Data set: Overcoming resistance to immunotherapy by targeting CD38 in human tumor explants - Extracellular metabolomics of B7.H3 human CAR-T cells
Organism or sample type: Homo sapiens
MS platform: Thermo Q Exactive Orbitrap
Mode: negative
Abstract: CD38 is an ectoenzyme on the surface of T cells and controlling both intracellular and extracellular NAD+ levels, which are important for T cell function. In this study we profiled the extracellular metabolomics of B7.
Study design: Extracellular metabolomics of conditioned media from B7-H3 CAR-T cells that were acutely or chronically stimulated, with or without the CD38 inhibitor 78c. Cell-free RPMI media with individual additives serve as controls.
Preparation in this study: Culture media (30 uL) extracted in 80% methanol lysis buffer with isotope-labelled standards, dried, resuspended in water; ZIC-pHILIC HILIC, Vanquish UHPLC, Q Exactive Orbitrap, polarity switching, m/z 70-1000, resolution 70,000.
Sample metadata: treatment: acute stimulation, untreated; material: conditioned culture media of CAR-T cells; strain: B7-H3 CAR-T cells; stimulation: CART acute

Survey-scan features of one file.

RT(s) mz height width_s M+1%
445 391.032 1.0e6 9 19
445 114.061 8.1e5 12 -
445 318.932 3.5e5 8 -
445 390.036 3.0e5 8 -
445 283.263 2.6e5 76 -
446 361.077 4.2e5 25 -
448 293.996 1.3e6 13 -
448 228.051 1.3e6 13 15
448 251.003 3.6e5 12 -
448 258.920 3.4e5 30 -
448 460.077 3.0e5 14 -
449 303.035 1.1e6 31 15
449 371.974 9.0e5 13 -
449 182.045 3.4e5 18 -
450 351.073 1.8e6 10 14
450 461.073 1.1e6 14 20
450 350.077 4.4e5 10 -
450 201.003 4.4e5 12 -
450 340.052 4.1e5 18 -
450 123.902 3.8e5 46 -
450 390.981 3.7e5 14 -
450 331.091 2.9e5 12 -
450 116.040 2.6e5 62 -
451 255.062 2.3e6 15 13
451 359.061 7.5e5 29 -
451 287.040 7.2e5 16 -
451 180.056 6.0e5 10 -
451 187.108 5.7e5 13 -
451 311.040 5.3e5 33 -
451 465.104 4.2e5 10 -
451 389.072 3.8e5 20 -
451 169.098 3.4e5 54 -
452 469.082 5.4e5 20 -
452 242.040 3.5e5 17 -
452 89.027 3.0e5 17 -
453 172.957 1.7e6 73 -
453 255.034 7.9e5 10 -
453 154.947 6.2e5 40 -
453 183.029 3.7e5 16 -
453 437.110 2.8e5 9 -
